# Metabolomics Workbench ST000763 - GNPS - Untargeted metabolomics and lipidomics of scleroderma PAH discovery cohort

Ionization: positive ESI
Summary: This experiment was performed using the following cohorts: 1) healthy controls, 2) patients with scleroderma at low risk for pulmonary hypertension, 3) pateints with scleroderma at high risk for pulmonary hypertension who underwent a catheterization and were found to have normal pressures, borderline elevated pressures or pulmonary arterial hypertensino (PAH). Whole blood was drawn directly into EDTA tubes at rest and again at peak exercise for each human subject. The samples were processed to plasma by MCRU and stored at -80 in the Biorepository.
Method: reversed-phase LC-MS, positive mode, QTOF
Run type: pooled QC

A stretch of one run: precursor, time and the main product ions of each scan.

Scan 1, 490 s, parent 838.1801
654.6143 56;
655.6182 45;
778.6050 91;
779.6089 100;
838.1813 30

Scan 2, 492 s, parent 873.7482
184.0736 14;
786.6005 7;
815.6971 100

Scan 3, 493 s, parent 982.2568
223.0669 1;
266.9996 2;
281.0509 4;
297.0837 2;
341.0189 4;
355.0699 13;
371.1014 18;
415.0375 1;
429.0876 8;
445.1194 12;
503.1125 2;
519.1381 2;
595.1439 1;
900.6915 1;
982.2556 100

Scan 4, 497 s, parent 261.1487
88.1145 10;
98.9766 100;
99.9842 15;
140.0013 25;
141.0042 25;
141.0395 13;
152.0798 3;
158.9983 42;
159.0329 23;
159.9912 10;
160.0060 20;
160.0349 33;
177.0694 7;
177.0788 4;
201.0767 11;
226.1054 12;
244.1440 31

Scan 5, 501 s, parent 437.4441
88.1133 100;
102.1271 2;
113.1315 3;
113.1468 2;
149.0214 15;
150.0266 13;
167.0335 4;
168.0375 4;
311.2016 4;
336.1903 3;
350.3442 31;
377.1780 6;
377.3288 6;
391.2843 6;
392.2897 27

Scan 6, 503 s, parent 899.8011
88.1111 3;
184.0701 3;
264.2682 4;
602.4549 4;
614.6324 5;
626.4466 2;
626.4721 1;
632.6297 9;
644.5883 2;
645.5906 3;
650.6314 3;
783.5813 2;
794.6885 30;
811.6049 2;
812.6087 13;
812.6410 5;
812.6721 3;
812.7050 10;
851.6898 2;
881.6824 6;
882.6892 3;
899.7920 100

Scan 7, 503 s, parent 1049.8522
282.2690 1;
310.3072 2;
413.2560 2;
413.2769 3;
624.5112 1;
644.5995 2;
645.5961 2;
652.5539 1;
657.5896 1;
658.6000 2;
659.5228 16;
659.5527 1;
659.6187 12;
768.5862 5;
835.6851 1;
851.7186 3;
962.7069 1;
962.7250 4;
962.7582 4;
964.5726 3;
1032.7852 4;
1049.8556 100

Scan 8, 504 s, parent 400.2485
88.1135 100;
89.0604 3;
165.0877 7;
271.1491 13;
313.1655 6;
383.2742 6;
383.2859 4;
400.2532 55

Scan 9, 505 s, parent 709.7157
88.1136 39;
264.2687 4;
586.5901 2;
604.6004 22;
622.4491 1;
622.6116 9;
709.7162 100

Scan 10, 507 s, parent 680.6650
59.0631 12;
264.2723 1;
369.3499 2;
381.2977 2;
383.3131 4;
407.3153 2;
409.3273 1;
435.3367 1;
463.3745 1;
491.4069 1;
495.2632 2;
519.4395 1;
547.4791 1;
551.3321 2;
575.5017 3;
581.6121 1;
604.6002 3;
607.3754 2;
607.3996 1;
662.6438 1;
663.4547 10;
680.6639 100

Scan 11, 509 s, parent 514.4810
88.1134 94;
283.2900 10;
413.2667 34;
514.4822 100

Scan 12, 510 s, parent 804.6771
100.1116 2;
184.0729 9;
369.3520 13;
413.2657 60;
414.2688 67;
505.3810 3;
603.5269 2;
621.4756 2;
703.5650 9;
719.5499 4;
744.6082 2;
786.6685 2;
787.6307 2;
804.6826 100

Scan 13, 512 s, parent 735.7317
88.1135 33;
262.2535 3;
600.6028 1;
612.6100 1;
618.6077 1;
630.6180 22;
648.6292 9;
733.3809 1;
735.7316 100

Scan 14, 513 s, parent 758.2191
147.0657 1;
184.0733 2;
207.0322 1;
221.0847 3;
266.9976 1;
281.0509 14;
295.1018 1;
326.9669 1;
341.0179 6;
355.0707 5;
415.0368 4;
429.0863 8;
475.0052 1;
503.1088 12;
741.1953 1;
758.2203 100

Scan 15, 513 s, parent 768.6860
88.1135 13;
184.0729 2;
282.2823 6;
308.2877 1;
363.3007 1;
369.3606 1;
389.3041 5;
481.4207 1;
495.4132 1;
509.4160 1;
579.5265 2;
627.5349 4;
670.6160 1;
706.6392 1;
733.5640 1;
750.6857 1;
751.5331 2;
768.6799 100

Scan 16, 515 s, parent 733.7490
88.1146 2;
102.1295 21;
184.0703 3;
340.3023 2;
437.3545 2;
438.3670 3;
521.1331 2;
544.4344 4;
579.1600 2;
616.1940 5;
630.6179 2;
632.6266 24;
633.6617 2;
634.6118 3;
634.6472 3;
638.1522 23;
648.6115 7;
673.6368 2;
698.6167 2;
715.6702 2;
716.5907 7;
733.7422 100

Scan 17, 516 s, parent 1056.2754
223.0664 1;
266.9979 1;
281.0514 2;
297.0806 1;
341.0187 3;
355.0696 10;
371.0993 15;
415.0375 1;
429.0861 6;
445.1197 10;
503.1000 1;
519.1380 2;
1056.2736 100

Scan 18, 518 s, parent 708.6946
59.0641 6;
88.1162 5;
89.1151 1;
101.1028 1;
102.1251 1;
184.0742 3;
264.2671 1;
334.2859 1;
385.3484 2;
386.3473 7;
387.3593 1;
495.2674 1;
607.5875 2;
631.5336 1;
650.6826 2;
673.5381 1;
684.6254 1;
684.6494 1;
691.4816 5;
691.5839 4;
691.6815 2;
708.6989 100

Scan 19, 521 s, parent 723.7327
88.1135 37;
250.2543 1;
264.2689 3;
282.2783 1;
301.2199 1;
369.3521 16;
370.3558 21;
600.6111 1;
618.6149 22;
624.6252 1;
636.6279 9;
670.5640 1;
688.5714 2;
706.5112 1;
706.5847 1;
723.7327 100

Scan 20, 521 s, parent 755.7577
74.0985 14;
75.1012 4;
88.1136 26;
386.2348 4;
452.5193 4;
481.3818 6;
482.4067 4;
611.8776 11;
614.5615 9;
616.1451 7;
650.6333 6;
660.1334 22;
668.6439 18;
668.6695 6;
670.5978 10;
673.6136 4;
673.6568 6;
678.1238 4;
695.5646 4;
697.5879 8;
738.6424 6;
755.7552 100

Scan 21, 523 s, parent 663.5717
262.2527 3;
277.2145 3;
279.2279 2;
295.2277 2;
367.3309 2;
369.3521 22;
439.2039 2;
446.3710 4;
477.4402 3;
491.4573 2;
495.2641 7;
549.4603 5;
551.3102 2;
551.3356 5;
562.4023 5;
576.4150 5;
607.3823 6;
627.6053 2;
627.6340 2;
645.5600 10;
645.6357 33;
663.5620 100

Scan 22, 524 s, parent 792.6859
88.1140 15;
308.2857 1;
346.1320 1;
387.2887 2;
389.3049 1;
607.5651 1;
607.5827 1;
733.5121 1;
757.7633 1;
792.6830 100

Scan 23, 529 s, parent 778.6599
88.1138 7;
102.1290 1;
193.0179 2;
221.0488 9;
237.0434 2;
461.2924 4;
473.3293 15;
489.3225 2;
491.3413 2;
519.4421 2;
547.4709 3;
617.1783 1;
627.5353 1;
713.5737 3;
725.6059 6;
743.6177 57;
761.6307 6;
778.6644 100

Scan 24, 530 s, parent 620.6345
102.1306 1;
151.1491 1;
254.2842 1;
266.2847 13;
284.2937 3;
354.3636 3;
354.3916 2;
376.1997 1;
525.2328 2;
525.2468 1;
533.3560 2;
602.6304 19;
603.3822 2;
603.4105 4;
618.6775 1;
620.6287 100

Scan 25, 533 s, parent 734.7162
59.0632 3;
88.1137 4;
184.0731 6;
437.3616 36;
463.3772 14;
491.4081 18;
517.4166 10;
517.4460 3;
519.4489 6;
545.4553 25;
547.4678 5;
573.4896 15;
615.6283 16;
616.1484 3;
617.6401 3;
632.6282 13;
633.6358 100;
635.6541 10;
674.6388 8;
717.6069 5;
717.7200 3;
734.7104 78

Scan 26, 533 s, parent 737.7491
88.1136 68;
264.2689 9;
614.6238 4;
632.6325 51;
650.6425 22;
735.3892 1;
737.7456 100

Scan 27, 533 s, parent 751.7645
88.1130 1;
102.1289 52;
264.2680 3;
265.2712 1;
432.3509 1;
614.6204 1;
632.6304 16;
633.6353 3;
634.6361 11;
650.6407 7;
652.6448 3;
751.7614 100

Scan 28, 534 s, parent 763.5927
88.1137 4;
184.0715 3;
264.2674 2;
414.2589 1;
447.3275 5;
557.1588 1;
616.1747 32;
632.6342 2;
640.6386 1;
650.6407 1;
655.5533 1;
658.6536 3;
664.6399 1;
676.6626 1;
685.5536 2;
715.5683 1;
728.6985 1;
745.5884 2;
746.7306 1;
763.5844 100

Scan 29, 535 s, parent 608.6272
268.3015 22;
286.3089 3;
340.3591 7;
590.6224 26;
591.3560 1;
591.5972 1;
591.6215 1;
608.6359 100

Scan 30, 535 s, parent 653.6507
264.2684 5;
265.2717 11;
266.2747 7;
283.2831 2;
617.6346 7;
633.6343 4;
635.6438 100;
653.6580 58
